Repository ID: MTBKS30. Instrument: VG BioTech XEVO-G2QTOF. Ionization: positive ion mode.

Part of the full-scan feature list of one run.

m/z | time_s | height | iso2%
199.171 | 476 | 1.7e2 | -
171.994 | 476 | 1.1e2 | -
295.228 | 476 | 1.6e2 | -
130.051 | 476 | 1.2e2 | -
158.005 | 477 | 1.1e2 | -
110.021 | 477 | 2.6e2 | -
102.032 | 477 | 1.3e2 | -
115.966 | 477 | 1.2e2 | -
295.223 | 478 | 2.0e2 | -
307.168 | 478 | 1.3e2 | -
151.035 | 478 | 1.1e2 | -
169.979 | 478 | 1.4e2 | -
153.128 | 479 | 1.7e2 | -
128.950 | 480 | 1.8e2 | -
224.159 | 480 | 1.5e2 | -
297.243 | 480 | 1.2e2 | -
527.189 | 480 | 1.2e2 | -
148.060 | 481 | 1.7e2 | -
158.005 | 481 | 1.2e2 | -
325.173 | 481 | 1.1e2 | -
141.981 | 481 | 1.6e2 | -
449.102 | 481 | 1.5e2 | -
140.996 | 481 | 1.4e2 | -
251.196 | 481 | 1.1e2 | -
495.244 | 481 | 1.7e2 | -
130.048 | 481 | 1.5e2 | -
171.149 | 481 | 1.8e2 | -
149.933 | 482 | 1.2e2 | -
128.108 | 482 | 1.2e2 | -
186.983 | 482 | 2.2e2 | -
91.509 | 482 | 1.2e2 | -
112.519 | 482 | 2.2e2 | -
91.502 | 482 | 1.6e2 | -
165.982 | 482 | 1.3e2 | -
158.962 | 483 | 3.7e2 | -
163.038 | 483 | 4.0e2 | -
182.958 | 483 | 1.3e2 | -
114.016 | 483 | 1.1e2 | -
130.966 | 483 | 1.1e2 | -
186.979 | 483 | 2.0e2 | -
131.534 | 483 | 1.5e2 | -
209.190 | 483 | 1.2e2 | -
281.245 | 484 | 2.7e2 | -
279.232 | 484 | 1.4e2 | -
186.959 | 484 | 1.2e2 | -
110.020 | 484 | 3.2e2 | -
147.930 | 484 | 2.1e2 | -
184.086 | 484 | 1.3e2 | -
130.053 | 484 | 1.2e2 | -
128.949 | 484 | 1.2e2 | -
171.142 | 485 | 1.2e2 | -
141.984 | 485 | 1.8e2 | -
142.125 | 485 | 1.4e2 | -
90.506 | 485 | 3.2e2 | -
158.965 | 485 | 1.6e2 | -
282.251 | 485 | 1.3e2 | -
111.116 | 485 | 1.2e2 | -
224.165 | 485 | 3.2e2 | -
547.204 | 485 | 1.8e2 | -
169.976 | 485 | 1.8e2 | -
211.168 | 485 | 1.2e2 | -
158.987 | 485 | 1.2e2 | -
113.016 | 486 | 1.9e2 | -
431.222 | 486 | 3.2e2 | -
129.126 | 486 | 2.6e2 | -
307.166 | 486 | 1.2e2 | -
188.957 | 486 | 1.8e2 | -
156.993 | 486 | 1.4e2 | -
153.126 | 486 | 1.2e2 | -
295.231 | 486 | 2.6e2 | -
110.022 | 486 | 2.0e2 | -
355.103 | 486 | 1.6e2 | -
186.956 | 486 | 1.2e2 | -
184.084 | 487 | 1.8e2 | -
554.306 | 487 | 1.2e2 | -
281.244 | 487 | 2.7e2 | -
223.986 | 487 | 1.9e2 | -
182.989 | 487 | 1.1e2 | -
158.990 | 487 | 1.1e2 | -
158.004 | 487 | 1.5e2 | -
142.123 | 487 | 1.2e2 | -
90.506 | 487 | 3.4e2 | -
151.036 | 487 | 1.2e2 | -
239.200 | 488 | 1.2e2 | -
431.228 | 488 | 1.9e2 | -
182.966 | 488 | 1.8e2 | -
131.534 | 488 | 1.6e2 | -
149.932 | 488 | 1.1e2 | -
176.090 | 488 | 1.1e2 | -
281.249 | 488 | 3.4e2 | -
387.197 | 488 | 1.3e2 | -
113.019 | 489 | 1.8e2 | -
225.194 | 489 | 1.2e2 | -
128.949 | 489 | 1.1e2 | -
251.198 | 491 | 1.6e2 | -
149.131 | 491 | 1.1e2 | -
163.039 | 491 | 2.6e2 | -
449.113 | 491 | 1.9e2 | -
169.977 | 491 | 1.5e2 | -
282.250 | 491 | 1.2e2 | -
153.130 | 491 | 1.9e2 | -
190.962 | 491 | 1.5e2 | -
251.206 | 491 | 1.3e2 | -
147.932 | 492 | 1.5e2 | -
142.120 | 492 | 1.2e2 | -
130.049 | 492 | 2.6e2 | -
337.217 | 492 | 1.2e2 | -
141.979 | 492 | 1.8e2 | -
142.990 | 492 | 1.5e2 | -
139.991 | 492 | 2.1e2 | -
195.177 | 492 | 1.3e2 | -
186.979 | 493 | 1.8e2 | -
297.238 | 493 | 1.4e2 | -
239.206 | 493 | 1.1e2 | -
279.230 | 493 | 2.5e2 | -
186.985 | 493 | 1.5e2 | -
325.242 | 493 | 1.2e2 | -
165.985 | 493 | 1.1e2 | -
95.085 | 493 | 1.1e2 | -
167.144 | 493 | 1.2e2 | -
325.248 | 493 | 1.1e2 | -
279.235 | 493 | 1.8e2 | -
90.509 | 493 | 2.7e2 | -
295.227 | 493 | 1.5e2 | -
153.123 | 493 | 1.3e2 | -
110.022 | 494 | 2.0e2 | -
91.504 | 494 | 1.6e2 | -
126.972 | 494 | 1.2e2 | -
90.505 | 494 | 3.5e2 | -
182.965 | 494 | 1.5e2 | -
169.981 | 494 | 1.1e2 | -
149.929 | 494 | 1.4e2 | -
199.173 | 494 | 1.3e2 | -
227.200 | 495 | 1.1e2 | -
281.244 | 495 | 3.4e2 | -
293.214 | 495 | 1.5e2 | -
467.243 | 495 | 1.5e2 | -
223.990 | 496 | 1.8e2 | -
142.120 | 496 | 1.4e2 | -
169.977 | 496 | 1.1e2 | -
160.097 | 496 | 1.2e2 | -
190.956 | 496 | 1.2e2 | -
141.984 | 496 | 2.1e2 | -
148.056 | 496 | 1.6e2 | -
131.531 | 496 | 1.4e2 | -
284.912 | 496 | 1.2e2 | -
186.981 | 497 | 2.2e2 | -
156.992 | 497 | 2.2e2 | -
295.228 | 497 | 1.8e2 | -
293.213 | 497 | 1.2e2 | -
102.033 | 497 | 1.5e2 | -
195.175 | 497 | 1.2e2 | -
197.154 | 497 | 1.1e2 | -
148.060 | 497 | 2.1e2 | -
182.984 | 497 | 1.2e2 | -
90.500 | 497 | 1.1e2 | -
111.117 | 497 | 1.8e2 | -
186.956 | 497 | 1.4e2 | -
279.230 | 498 | 3.2e2 | -
113.017 | 498 | 3.0e2 | -
91.504 | 498 | 2.4e2 | -
199.169 | 498 | 3.2e2 | -
227.200 | 498 | 1.5e2 | -
337.212 | 498 | 1.3e2 | -
188.958 | 498 | 1.1e2 | -
253.215 | 498 | 1.7e2 | -
182.961 | 498 | 1.7e2 | -
131.534 | 498 | 1.4e2 | -
295.219 | 498 | 1.3e2 | -
163.037 | 498 | 2.5e2 | -
167.142 | 498 | 1.7e2 | -
112.518 | 499 | 2.8e2 | -
142.122 | 499 | 2.0e2 | -
128.950 | 499 | 1.4e2 | -
156.990 | 499 | 2.2e2 | -
149.132 | 499 | 1.3e2 | -
111.113 | 499 | 1.7e2 | -
224.164 | 501 | 2.5e2 | -
449.123 | 501 | 1.3e2 | -
169.979 | 501 | 1.1e2 | -
279.239 | 502 | 2.2e2 | -
91.504 | 502 | 2.0e2 | -
335.206 | 502 | 1.6e2 | -
165.981 | 502 | 1.3e2 | -
355.100 | 502 | 1.6e2 | -
167.142 | 503 | 1.4e2 | -
149.932 | 503 | 1.4e2 | -
211.173 | 503 | 1.3e2 | -
143.952 | 503 | 1.2e2 | -
90.505 | 503 | 3.6e2 | -
279.231 | 503 | 2.4e2 | -
223.988 | 503 | 1.8e2 | -
227.196 | 503 | 1.7e2 | -
141.983 | 503 | 1.7e2 | -
169.975 | 503 | 1.6e2 | -
225.181 | 503 | 1.3e2 | -
109.100 | 503 | 1.1e2 | -
281.245 | 504 | 2.5e2 | -
295.227 | 504 | 1.8e2 | -
353.265 | 504 | 1.8e2 | -
